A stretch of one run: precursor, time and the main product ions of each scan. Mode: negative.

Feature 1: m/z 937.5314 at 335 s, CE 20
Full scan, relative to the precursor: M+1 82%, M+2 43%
937.533  100; 541.211  29; 526.183  18; 542.209  16; 891.524  9;
892.522  8; 613.217  8; 527.193  7; 543.212  5; 528.180  4;
612.222  4; 540.190  3; 312.729  2; 582.212  2; 580.192  2;
503.570  1; 483.195  1; 568.221  1; 614.256  1; 536.188  1;
495.198  1; 537.208  1; 519.214  1; 483.230  1; 859.456  1;
595.212  1; 528.222  1; 555.210  1

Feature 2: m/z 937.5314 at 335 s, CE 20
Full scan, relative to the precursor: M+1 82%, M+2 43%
937.532  100; 541.208  33; 542.209  11; 526.177  10; 540.205  7;
891.510  6; 892.523  5; 543.203  5; 527.188  4; 612.213  4;
526.209  4; 614.243  3; 528.200  3; 613.250  3; 892.642  2;
517.139  2; 613.221  2; 539.195  1; 891.573  1; 894.552  1;
467.188  1; 599.216  1; 893.520  1; 563.206  1; 536.195  1;
556.214  1

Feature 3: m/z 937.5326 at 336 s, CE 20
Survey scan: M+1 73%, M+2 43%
937.529  100; 541.205  41; 542.207  19; 526.187  14; 527.187  8;
528.198  6; 543.208  5; 892.536  4; 612.217  4; 891.553  4;
893.541  4; 614.237  3; 613.227  3; 540.217  3; 541.154  2;
536.197  2; 923.126  2; 540.184  2; 612.266  2; 582.195  2;
891.499  2; 894.570  1; 615.242  1; 467.169  1

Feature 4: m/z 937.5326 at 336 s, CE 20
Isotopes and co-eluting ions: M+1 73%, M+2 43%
937.535  100; 541.208  24; 526.192  12; 542.218  11; 527.199  6;
540.214  5; 612.213  4; 892.515  3; 613.230  3; 543.222  3;
893.546  2; 891.490  2; 543.189  2; 540.178  2; 528.178  2;
891.564  1; 469.173  1; 595.224  1; 614.236  1; 483.195  1;
554.211  1; 580.178  1; 526.323  1; 557.258  1; 582.222  1;
538.214  1; 468.158  1; 468.406  1

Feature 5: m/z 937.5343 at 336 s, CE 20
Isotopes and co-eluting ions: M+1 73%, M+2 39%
937.537  100; 541.208  41; 892.525  15; 526.183  12; 542.214  12;
543.211  6; 540.210  5; 612.213  4; 891.530  4; 527.184  3;
893.526  3; 528.176  2; 614.234  2; 483.210  2; 613.218  2;
553.214  1; 528.209  1; 613.250  1; 539.182  1; 880.550  1;
744.553  1; 520.207  1; 527.225  1; 922.159  1; 849.525  1;
538.228  1

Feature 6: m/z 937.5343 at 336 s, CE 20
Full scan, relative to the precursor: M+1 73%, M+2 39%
937.533  100; 541.209  33; 892.518  17; 542.211  16; 526.186  16;
891.544  11; 540.214  6; 527.184  6; 543.228  6; 614.228  6;
612.217  5; 468.185  4; 613.229  4; 527.234  3; 540.179  3;
893.531  2; 538.203  1; 563.172  1; 518.179  1; 555.204  1;
467.178  1; 467.153  1; 481.177  1; 511.318  1; 615.236  1;
535.206  1; 595.208  1; 528.159  1

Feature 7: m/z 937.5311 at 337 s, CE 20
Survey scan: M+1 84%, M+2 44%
937.531  100; 541.207  29; 542.207  20; 526.183  17; 613.230  6;
540.201  6; 527.197  6; 612.246  4; 892.534  3; 528.184  3;
614.236  3; 891.525  3; 526.267  2; 543.205  2; 893.526  2;
556.234  2; 525.186  2; 850.514  2; 603.882  1; 887.641  1;
890.499  1; 554.224  1; 886.656  1; 539.181  1; 485.207  1;
862.541  1; 615.218  1; 668.258  1

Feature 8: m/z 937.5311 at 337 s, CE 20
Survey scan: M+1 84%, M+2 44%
937.530  100; 541.210  24; 542.221  15; 526.186  13; 891.533  10;
540.212  6; 526.219  5; 542.183  5; 543.218  3; 612.207  3;
893.533  3; 892.539  2; 613.242  2; 541.386  2; 536.219  2;
527.172  1; 580.180  1; 519.020  1; 874.892  1; 614.253  1;
537.216  1; 891.797  1; 484.206  1; 542.743  1; 528.181  1;
581.215  1; 393.294  1; 481.205  1

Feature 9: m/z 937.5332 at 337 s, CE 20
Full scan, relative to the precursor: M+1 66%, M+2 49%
937.533  100; 541.206  35; 891.537  13; 526.170  11; 542.233  7;
539.181  5; 527.197  5; 543.217  5; 892.514  4; 525.140  4;
482.195  3; 615.242  3; 893.568  3; 542.202  2; 540.207  2;
542.334  2; 495.186  2; 528.182  2; 526.989  2; 555.245  2;
527.228  2; 527.153  2; 614.235  2; 892.414  2; 211.143  1;
612.232  1; 538.228  1; 581.196  1

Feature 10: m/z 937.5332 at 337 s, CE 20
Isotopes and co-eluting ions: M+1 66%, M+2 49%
937.532  100; 541.208  20; 542.212  18; 526.181  12; 543.216  10;
527.197  9; 891.542  8; 541.277  5; 892.504  4; 613.230  4;
892.546  3; 483.189  3; 264.901  3; 469.191  2; 521.199  2;
537.233  2; 595.221  2; 540.200  2; 890.520  2; 614.221  2;
468.201  2; 612.214  1; 508.217  1; 849.532  1; 892.374  1;
466.279  1; 553.227  1; 279.236  1

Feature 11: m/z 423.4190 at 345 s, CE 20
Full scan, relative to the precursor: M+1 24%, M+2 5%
423.415  100; 282.170  2

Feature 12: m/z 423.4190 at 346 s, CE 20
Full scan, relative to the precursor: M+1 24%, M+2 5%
423.423  100; 383.078  3

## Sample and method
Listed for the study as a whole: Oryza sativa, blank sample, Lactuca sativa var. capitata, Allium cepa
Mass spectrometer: Waters Xevo G2 Q-Tof
This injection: tissue: leaf, stem; organism: Lactuca sativa var. crispa; growth med: soil (promix and vermiculite)
Dataset: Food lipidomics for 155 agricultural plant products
